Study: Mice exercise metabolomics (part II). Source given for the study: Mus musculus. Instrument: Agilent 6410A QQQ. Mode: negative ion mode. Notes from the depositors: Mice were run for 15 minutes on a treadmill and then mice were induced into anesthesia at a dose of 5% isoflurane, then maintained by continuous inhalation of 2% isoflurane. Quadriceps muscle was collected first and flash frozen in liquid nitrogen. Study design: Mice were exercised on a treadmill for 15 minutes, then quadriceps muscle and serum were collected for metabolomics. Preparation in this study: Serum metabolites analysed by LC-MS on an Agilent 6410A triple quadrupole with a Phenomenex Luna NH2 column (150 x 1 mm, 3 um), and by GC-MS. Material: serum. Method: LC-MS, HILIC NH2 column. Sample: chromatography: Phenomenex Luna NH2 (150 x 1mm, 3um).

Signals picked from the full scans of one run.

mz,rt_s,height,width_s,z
256.244,1214,7.7e2,7,-
830.103,1215,2.3e3,9,1
176.050,1215,1.7e3,55,-
157.130,1215,1.5e3,9,-
195.037,1215,8.9e2,11,-
515.285,1216,7.7e2,60,1
272.890,1217,1.0e3,31,-
272.885,1218,1.2e3,14,-
59.017,1218,1.0e3,32,-
143.112,1219,1.1e3,42,-
186.980,1219,1.0e3,18,-
488.283,1219,8.8e2,41,-
214.917,1220,1.9e3,39,-
195.816,1220,1.7e3,16,-
134.896,1220,1.3e3,31,-
314.908,1221,2.2e3,24,-
505.278,1221,9.1e2,109,-
442.870,1221,9.0e2,12,-
329.926,1221,7.9e2,10,-
257.925,1222,1.7e3,14,-
325.022,1222,1.5e3,12,-
335.904,1222,1.4e3,11,-
504.288,1222,8.1e2,11,-
156.952,1223,9.5e2,20,-
255.826,1224,2.2e3,58,-
157.126,1224,1.7e3,23,-
197.813,1225,2.2e3,25,-
219.848,1225,1.4e3,27,-
274.886,1226,1.0e3,53,-
447.280,1226,7.7e2,20,-
268.904,1227,1.2e3,18,-
274.881,1227,8.7e2,7,-
263.058,1227,7.7e2,34,-
331.925,1228,9.3e2,17,-
195.813,1229,1.8e3,33,-
162.841,1229,1.4e3,16,-
197.041,1229,1.1e3,24,-
174.062,1229,7.4e2,20,-
209.070,1230,9.4e2,15,-
339.040,1231,9.9e2,6,-
248.051,1231,9.3e2,28,-
173.960,1232,2.0e3,8,-
299.823,1232,1.5e3,34,-
212.934,1232,1.2e3,43,-
449.293,1232,9.0e2,36,-
395.870,1232,8.7e2,8,-
329.924,1232,8.7e2,12,-
198.962,1234,1.1e3,28,-
313.909,1235,1.1e3,15,-
501.265,1235,1.0e3,20,-
433.299,1236,1.6e3,38,-
209.067,1236,8.3e2,10,-
174.960,1237,2.2e3,76,-
396.866,1237,2.1e3,23,-
338.899,1237,1.2e3,20,-
293.893,1237,9.8e2,25,-
198.958,1237,9.1e2,50,-
501.271,1238,8.6e2,14,-
160.846,1239,1.8e3,58,-
196.907,1239,1.7e3,47,-
290.910,1239,1.2e3,59,-
177.043,1239,9.4e2,45,-
314.913,1240,1.7e3,18,-
299.825,1240,1.6e3,16,-
289.912,1240,1.4e3,21,-
261.064,1241,1.4e3,9,-
290.913,1241,1.2e3,15,-
155.952,1241,1.0e3,16,-
339.040,1242,9.5e2,8,-
325.024,1243,1.7e3,13,-
513.297,1243,7.9e2,50,-
193.057,1245,8.1e2,6,-
157.126,1246,1.5e3,8,-
442.870,1246,1.2e3,68,-
211.933,1246,1.1e3,6,-
257.926,1247,1.8e3,6,-
339.034,1247,1.1e3,10,-
260.923,1247,1.0e3,8,-
268.904,1247,8.7e2,11,-
193.060,1248,1.1e3,39,-
261.061,1249,1.8e3,19,-
156.948,1249,9.7e2,39,-
705.993,1250,7.8e2,83,-
297.827,1251,2.2e3,42,-
293.896,1251,9.2e2,24,-
59.017,1252,9.8e2,25,-
257.825,1253,1.7e3,8,-
197.044,1253,9.6e2,30,-
248.046,1253,9.2e2,14,-
339.039,1253,8.9e2,11,-
143.114,1253,8.5e2,8,-
274.059,1253,7.6e2,16,-
162.843,1254,2.0e3,43,-
272.890,1254,1.2e3,22,-
257.929,1255,2.0e3,102,-
285.102,1255,1.5e3,12,-
134.896,1255,1.4e3,10,-
221.847,1256,1.1e3,44,-
314.908,1257,2.2e3,22,-
444.248,1257,9.8e2,15,-
313.912,1258,1.4e3,41,-
501.268,1258,9.2e2,33,-
272.885,1259,1.1e3,11,-
365.892,1259,9.0e2,59,-
519.275,1259,7.4e2,68,-
214.919,1261,2.0e3,39,-
335.907,1261,1.8e3,85,-
196.908,1261,1.7e3,26,-
289.914,1261,1.3e3,171,-
461.272,1261,1.2e3,59,-
134.900,1261,1.1e3,9,-
116.967,1261,7.4e2,15,-
194.909,1262,1.6e3,10,-
290.912,1262,1.0e3,41,-
470.262,1262,7.8e2,28,-
325.022,1264,1.6e3,70,1
209.072,1264,9.7e2,13,-
395.872,1264,7.8e2,28,-
335.800,1264,7.7e2,69,-
314.911,1265,2.1e3,23,-
195.815,1265,2.0e3,32,-
155.951,1265,1.4e3,39,-
209.068,1265,9.6e2,22,-
370.873,1265,9.5e2,44,-
259.925,1266,1.5e3,36,-
339.037,1266,1.3e3,26,-
449.297,1266,7.8e2,11,-
173.963,1267,2.0e3,13,-
444.243,1267,8.0e2,8,-
134.896,1268,8.6e2,14,-
235.927,1268,7.5e2,22,-
268.905,1269,1.0e3,17,-
174.064,1270,8.7e2,46,-
115.080,1271,9.0e2,36,-
397.868,1271,8.5e2,58,-
398.866,1271,8.3e2,44,-
211.937,1272,1.1e3,20,-
299.823,1274,1.6e3,67,-
331.923,1274,1.0e3,21,-
261.059,1276,1.5e3,7,-
477.265,1276,1.2e3,46,-
449.292,1276,8.8e2,35,-
259.922,1278,1.8e3,6,-
194.912,1278,1.7e3,28,-
260.921,1278,1.0e3,7,-
263.056,1278,7.7e2,38,-
268.903,1278,7.6e2,25,-
332.920,1279,1.7e3,55,-
197.041,1280,8.3e2,30,-
260.923,1281,1.2e3,45,-
174.959,1282,2.2e3,17,-
257.821,1282,2.0e3,16,-
474.844,1282,1.3e3,42,-
338.902,1282,1.3e3,42,-
221.845,1282,1.1e3,17,-
259.819,1282,8.6e2,19,-
293.894,1282,7.6e2,21,-
257.928,1283,2.2e3,43,-
155.949,1283,1.5e3,36,-
433.299,1283,1.3e3,54,-
143.112,1283,1.0e3,23,-
1040.039,1286,1.8e3,28,-
1031.979,1286,9.0e2,46,-
219.849,1287,1.8e3,52,-
259.925,1287,1.7e3,19,-
208.072,1287,1.2e3,22,-
339.033,1287,7.5e2,6,-
297.824,1288,1.7e3,5,-
440.877,1288,1.5e3,87,-
199.810,1288,1.3e3,14,-
414.878,1288,1.1e3,32,-
329.924,1290,8.1e2,26,-
331.921,1291,9.8e2,36,-
250.984,1291,8.7e2,33,-
274.883,1294,1.2e3,43,-
193.057,1294,9.4e2,26,-
442.875,1294,7.9e2,8,-
311.913,1295,1.7e3,115,-
285.101,1295,1.3e3,6,-
198.956,1295,9.7e2,16,-
333.801,1295,7.9e2,24,-
248.975,1296,1.2e3,12,-
211.934,1296,1.1e3,42,-
339.038,1297,7.6e2,10,-
489.281,1298,1.6e3,69,-
880.029,1298,8.3e2,17,-
297.826,1299,1.8e3,25,-
162.842,1299,1.6e3,42,-
274.885,1300,1.2e3,15,-
59.018,1300,8.4e2,22,-
177.040,1300,7.7e2,7,-
356.998,1300,7.7e2,31,-
331.927,1301,1.2e3,6,-
272.891,1301,9.9e2,12,-
335.906,1302,1.8e3,43,-
272.886,1302,1.3e3,43,-
521.007,1302,1.2e3,8,-
171.140,1302,8.7e2,22,-
380.909,1302,8.0e2,66,-
527.974,1303,7.8e2,8,-
